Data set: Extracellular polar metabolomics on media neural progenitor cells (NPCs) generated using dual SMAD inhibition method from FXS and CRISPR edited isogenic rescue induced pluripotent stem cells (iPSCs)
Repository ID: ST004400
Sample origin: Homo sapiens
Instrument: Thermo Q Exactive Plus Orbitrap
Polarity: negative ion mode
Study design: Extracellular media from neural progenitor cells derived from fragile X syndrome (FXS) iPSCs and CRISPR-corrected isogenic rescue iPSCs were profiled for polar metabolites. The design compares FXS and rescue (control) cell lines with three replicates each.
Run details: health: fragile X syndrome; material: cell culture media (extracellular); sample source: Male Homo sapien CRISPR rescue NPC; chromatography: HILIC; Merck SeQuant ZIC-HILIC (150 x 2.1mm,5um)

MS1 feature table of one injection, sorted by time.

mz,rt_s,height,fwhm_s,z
192.066,290,1.4e5,17,-
170.046,290,1.1e5,19,-
306.058,290,1.1e5,10,-
431.169,290,8.4e4,19,1
408.141,290,5.0e5,13,-
121.028,291,2.0e5,67,-
165.068,291,1.2e5,13,-
72.008,291,7.7e4,17,-
238.128,293,1.8e5,43,-
202.108,293,1.5e5,20,-
204.064,293,1.5e5,23,-
115.014,293,1.4e5,7,-
104.024,293,1.1e5,17,-
108.032,293,1.0e5,27,-
100.998,293,9.6e4,9,-
166.078,293,9.2e4,16,-
95.013,293,8.6e4,27,-
96.044,293,8.1e4,21,-
416.015,293,1.7e5,20,-
94.003,294,2.3e5,10,-
164.082,294,1.9e5,16,-
164.079,294,1.6e5,10,-
98.035,294,1.3e5,20,-
97.003,294,1.2e5,16,-
100.003,294,1.0e5,17,-
158.054,294,9.3e4,11,-
178.072,294,8.5e4,11,-
375.160,294,8.2e4,24,-
157.086,294,7.7e4,11,-
152.034,294,7.4e4,19,-
360.019,294,7.1e4,24,-
121.003,294,7.0e4,9,-
186.041,294,5.7e4,10,-
398.004,294,1.0e5,19,1
292.140,295,2.9e5,20,-
122.071,295,9.8e4,11,-
129.038,295,9.5e4,148,-
115.050,295,9.5e4,11,-
189.041,295,9.2e4,9,-
217.084,295,7.3e4,6,-
123.066,295,6.4e4,7,-
147.030,297,1.8e5,21,-
169.051,297,1.6e5,6,-
115.029,297,1.3e5,6,-
180.077,297,1.2e5,29,-
201.089,297,1.2e5,21,-
172.070,297,1.2e5,23,-
197.083,297,1.1e5,6,-
215.093,297,1.0e5,19,-
172.051,297,9.9e4,11,-
245.078,297,9.5e4,13,-
117.045,297,9.5e4,7,-
219.088,297,8.0e4,11,-
160.070,297,7.9e4,10,-
144.019,297,7.7e4,10,-
215.104,297,7.4e4,7,-
192.077,297,7.3e4,20,-
244.120,297,7.3e4,19,-
122.054,297,7.2e4,9,-
259.095,297,7.2e4,9,-
154.983,298,6.8e4,6,-
267.066,299,4.6e5,24,-
233.924,300,2.9e5,41,-
137.023,300,1.1e5,63,-
160.061,301,4.3e5,19,-
139.006,301,2.0e5,119,-
113.023,303,7.1e5,50,-
251.107,303,3.8e5,16,1
208.934,303,3.6e5,89,-
156.943,303,2.7e5,21,-
239.140,303,2.7e5,163,-
293.891,303,1.5e5,19,-
370.869,303,1.3e5,24,-
115.014,303,1.2e5,10,-
94.040,303,1.2e5,4,-
154.061,303,1.1e5,16,-
79.029,303,1.1e5,20,-
84.027,303,9.2e4,6,-
220.083,303,8.3e4,11,-
168.066,303,5.9e4,9,-
194.939,304,2.2e5,26,-
105.018,304,1.1e5,82,-
411.090,304,8.8e4,53,-
143.070,304,7.1e4,21,-
214.109,304,6.5e4,6,-
121.003,304,6.2e4,9,-
174.954,305,5.7e5,21,-
311.902,305,1.5e5,11,-
289.986,305,9.8e4,11,-
288.909,305,9.0e4,37,-
234.932,305,5.6e4,10,-
312.899,306,8.3e4,17,-
170.996,307,6.4e5,126,-
155.946,307,3.8e5,23,-
192.997,307,2.4e5,13,-
286.912,307,1.9e5,48,-
123.901,307,1.4e5,70,-
126.055,307,1.4e5,118,-
94.976,307,1.4e5,11,-
158.958,307,1.1e5,7,-
130.050,307,1.1e5,9,-
91.039,307,9.7e4,10,-
312.095,307,8.8e4,4,-
236.056,307,8.0e4,6,-
96.968,307,7.9e4,10,-
262.990,307,6.9e4,4,-
292.892,307,6.7e5,21,-
162.022,308,3.6e5,11,-
269.979,308,3.5e5,11,-
287.990,308,2.4e5,10,-
210.931,308,1.8e5,50,-
406.903,308,1.7e5,50,-
272.972,308,1.5e5,9,-
94.992,308,1.4e5,61,-
366.963,308,1.3e5,10,-
348.953,308,1.2e5,11,1
185.111,308,1.2e5,9,-
168.049,308,1.1e5,115,-
294.888,308,9.5e4,19,-
425.036,308,8.9e4,11,-
343.063,308,6.0e4,36,-
71.012,310,5.7e5,13,-
310.902,310,4.8e5,23,-
152.001,310,3.1e5,18,-
234.921,310,1.9e5,41,-
335.989,310,1.4e5,9,-
79.956,310,1.4e5,7,-
271.975,310,1.4e5,12,-
226.968,310,7.6e4,11,-
364.889,310,6.9e4,10,-
268.901,310,5.7e4,4,-
298.990,310,2.0e5,10,-
222.011,310,1.1e5,9,-
503.014,310,6.2e4,11,1
90.970,311,1.8e5,60,-
199.073,311,1.4e5,7,-
222.078,311,1.1e5,4,-
226.083,311,1.0e5,21,-
239.069,311,9.9e4,4,-
220.101,311,9.7e4,6,-
150.041,311,9.1e4,13,-
238.084,311,8.1e4,4,-
229.072,311,6.6e4,44,-
306.050,311,6.5e4,9,-
235.921,311,6.5e4,3,-
268.096,311,6.2e4,4,-
290.116,311,6.2e4,4,-
244.048,311,6.2e4,4,-
262.084,311,5.9e4,4,-
226.092,311,5.8e4,9,-
220.083,311,5.7e4,6,-
253.032,313,2.6e5,23,-
136.998,313,9.3e4,20,-
97.180,313,8.7e4,7,-
174.022,313,8.4e4,6,-
396.865,313,5.9e4,46,-
89.050,314,7.0e5,7,-
304.053,314,4.0e5,7,1
336.899,314,1.1e5,161,-
240.143,314,7.6e4,7,-
136.990,314,7.0e4,6,-
89.031,315,3.9e5,13,-
283.164,315,1.5e5,9,1
313.931,316,5.7e5,7,-
315.928,316,6.1e4,9,-
89.028,317,5.6e5,10,-
103.039,317,5.2e5,17,-
235.953,317,5.1e5,7,-
391.908,317,1.4e5,7,1
89.036,317,1.2e5,10,-
314.931,317,9.0e4,9,-
185.111,317,8.9e4,14,-
256.095,317,7.1e4,14,-
284.027,317,5.9e4,11,-
390.168,317,8.1e4,6,-
125.034,318,7.4e5,6,-
86.023,318,7.2e5,11,-
94.003,318,7.2e5,4,-
119.024,318,6.9e5,6,-
108.055,318,6.9e5,6,-
133.040,318,6.8e5,6,-
138.066,318,6.6e5,6,-
184.062,318,6.5e5,6,-
117.020,318,6.4e5,4,-
120.019,318,6.4e5,6,-
150.030,318,6.3e5,6,-
116.024,318,6.3e5,6,-
160.062,318,6.2e5,6,-
225.089,318,6.1e5,3,-
114.018,318,6.1e5,6,-
210.078,318,6.0e5,11,-
214.073,318,5.8e5,10,-
200.093,318,5.6e5,6,-
164.046,318,5.6e5,10,-
190.073,318,5.5e5,11,-
96.055,318,5.5e5,6,-
161.082,318,5.4e5,6,-
97.039,318,5.3e5,6,-
183.067,318,5.2e5,6,-
185.082,318,5.2e5,6,-
135.066,318,5.1e5,6,-
135.030,318,4.9e5,11,-
201.077,318,4.8e5,6,-
123.019,318,4.8e5,6,-
152.045,318,4.7e5,11,-
111.055,318,4.7e5,6,-
196.062,318,4.6e5,6,-
155.035,318,4.6e5,6,-
119.060,318,4.6e5,6,-
188.057,318,4.6e5,6,-
134.071,318,4.5e5,10,-
165.077,318,4.5e5,6,-
212.094,318,4.5e5,6,-
135.055,318,4.4e5,6,-
200.057,318,4.4e5,6,-
166.061,318,4.2e5,6,-
76.003,318,4.2e5,6,-
156.056,318,4.2e5,6,-
147.030,318,4.1e5,6,-
96.008,318,4.0e5,6,-
148.062,318,3.9e5,6,-
191.057,318,3.9e5,6,-
104.024,318,3.8e5,4,-
203.093,318,3.8e5,11,-
162.077,318,3.8e5,11,-
164.082,318,3.8e5,6,-
174.066,318,3.8e5,6,-
139.050,318,3.7e5,6,-
228.089,318,3.7e5,3,-
151.050,318,3.7e5,11,-
191.093,318,3.7e5,6,-
135.019,318,3.6e5,6,-
158.071,318,3.6e5,10,-
158.035,318,3.4e5,6,-
169.051,318,3.4e5,6,-
138.030,318,3.4e5,10,-
113.034,318,3.3e5,6,-
199.073,318,3.2e5,4,-
151.061,318,3.2e5,6,-
178.061,318,3.0e5,11,-
94.040,318,3.0e5,4,-
230.104,318,3.0e5,3,-
177.041,318,3.0e5,6,-
239.105,318,2.9e5,4,-
226.073,318,2.9e5,3,-
205.072,318,2.8e5,9,-
243.100,318,2.8e5,3,-
176.082,318,2.8e5,6,-
176.046,318,2.7e5,6,-
140.045,318,2.7e5,6,-
142.040,318,2.7e5,11,-
218.068,318,2.6e5,6,-
204.088,318,2.6e5,9,-
241.084,318,2.6e5,3,-
127.050,318,2.6e5,11,-
98.035,318,2.5e5,4,-
203.057,318,2.5e5,6,-
199.062,318,2.5e5,16,-
223.073,318,2.4e5,3,-
188.093,318,2.4e5,10,-
162.030,318,2.4e5,10,-
185.046,318,2.2e5,10,-
180.077,318,2.2e5,6,-
232.084,318,2.2e5,3,-
79.029,318,2.2e5,4,-
97.003,318,2.1e5,4,-
255.100,318,2.1e5,3,-
229.084,318,2.1e5,4,-
224.094,318,2.1e5,4,-
230.068,318,2.0e5,4,-
72.992,318,2.0e5,26,-
178.073,318,1.9e5,9,-
227.104,318,1.9e5,4,-
213.077,318,1.9e5,10,-
197.082,318,1.9e5,4,-
182.046,318,1.8e5,13,-
252.100,318,1.7e5,3,-
242.104,318,1.7e5,3,-
212.057,318,1.7e5,6,-
219.088,318,1.6e5,4,-
100.003,318,1.5e5,14,-
257.115,318,1.5e5,4,-
278.116,318,1.5e5,4,-
140.034,318,1.5e5,13,-
244.084,318,1.5e5,3,-
282.111,318,1.4e5,3,-
180.041,318,1.3e5,4,-
266.116,318,1.3e5,7,-
264.100,318,1.3e5,6,-
123.066,318,1.3e5,10,-
249.089,318,1.3e5,4,-
227.093,318,1.2e5,4,-
296.126,318,1.2e5,4,-
267.100,318,1.2e5,10,-
258.100,318,1.1e5,4,-
141.066,318,1.1e5,6,-
269.116,318,1.1e5,11,-
271.095,318,1.0e5,4,-
270.111,318,1.0e5,3,-
217.072,318,9.5e4,10,-
223.083,318,9.4e4,3,-
257.079,318,9.3e4,4,-
270.100,318,9.0e4,4,-
256.084,318,8.9e4,6,-
285.111,318,8.7e4,4,-
228.052,318,8.6e4,4,-
152.034,318,8.6e4,10,-
280.132,318,8.2e4,4,-
231.088,318,8.1e4,4,-
128.070,318,8.0e4,6,-
308.127,318,7.6e4,4,-
281.116,318,7.3e4,6,-
294.111,318,7.1e4,7,-
259.095,318,6.9e4,7,-
567.012,319,9.9e4,6,-
489.034,320,5.9e5,5,1
338.043,320,8.3e4,6,-
322.069,321,4.2e5,8,1
419.043,321,8.7e4,6,-
549.014,321,7.6e4,7,-
133.013,323,7.0e5,94,-
79.954,323,3.8e5,10,-
212.074,323,1.4e5,7,-
114.055,323,1.2e5,7,-
138.019,323,1.0e5,6,-
126.055,323,1.0e5,11,-
153.066,323,9.6e4,9,-
253.121,323,8.7e4,4,-
137.023,323,7.3e4,6,-
138.066,324,4.8e5,4,-
74.023,324,4.3e5,25,-
115.014,324,2.4e5,4,-
211.073,324,2.1e5,6,-
116.070,324,2.0e5,20,-
115.050,324,1.9e5,7,-
108.044,324,1.6e5,13,-
108.032,324,1.4e5,6,-
95.060,324,9.3e4,7,-
147.055,324,8.3e4,6,-
372.146,324,7.9e4,6,-
234.099,324,7.3e4,9,-
236.079,324,6.1e4,3,-
491.131,324,1.2e5,6,-
337.017,324,6.2e4,6,-
275.048,325,1.9e5,6,-
253.086,327,2.7e5,6,-
129.018,327,2.0e5,17,-
140.071,327,1.2e5,8,-
96.984,328,2.1e5,64,-
237.065,328,3.8e5,8,-
579.208,328,1.6e5,10,-
299.092,332,3.7e5,10,-
714.292,334,3.3e5,10,-
498.175,334,5.7e5,18,-
241.091,334,4.2e5,12,-
240.084,334,4.0e5,18,-
475.235,334,3.1e5,6,-
479.182,336,2.5e5,7,-
93.970,337,6.6e5,8,-
475.521,337,2.1e5,8,-
448.180,338,5.0e5,23,-
97.180,338,4.3e5,13,-
129.054,338,3.6e5,13,-
80.962,338,3.0e5,14,-
81.950,338,2.9e5,11,-
118.798,338,2.5e5,14,-
951.390,339,6.7e5,11,-
136.005,339,4.2e5,13,-
198.078,342,7.4e5,4,-
93.008,342,7.4e5,4,-
150.066,342,7.3e5,7,-
253.086,342,7.0e5,4,-
193.065,342,5.0e5,4,-
299.092,342,2.1e5,8,-
284.268,343,2.9e5,104,-
227.201,344,2.4e5,9,-
237.042,345,1.8e5,4,-
101.023,347,7.2e5,292,-
77.968,347,4.0e5,90,-
277.071,347,1.1e5,7,-
80.964,348,7.5e5,4,-
124.050,348,7.3e5,6,-
149.046,348,6.9e5,10,-
90.008,348,6.4e5,10,-
82.040,348,6.3e5,4,-
162.066,348,6.1e5,6,-
173.082,348,5.5e5,6,-
172.062,348,5.3e5,6,-
99.019,348,4.5e5,8,-
138.066,348,4.5e5,6,-
120.065,348,4.3e5,28,-
160.051,348,3.8e5,17,-
114.018,348,3.8e5,8,-
225.089,348,2.9e5,6,-
111.055,348,2.8e5,4,-
139.050,348,2.7e5,4,-
200.057,348,2.0e5,10,-
92.973,348,1.6e5,4,-
84.044,348,6.5e4,10,-
516.223,348,4.6e5,12,-
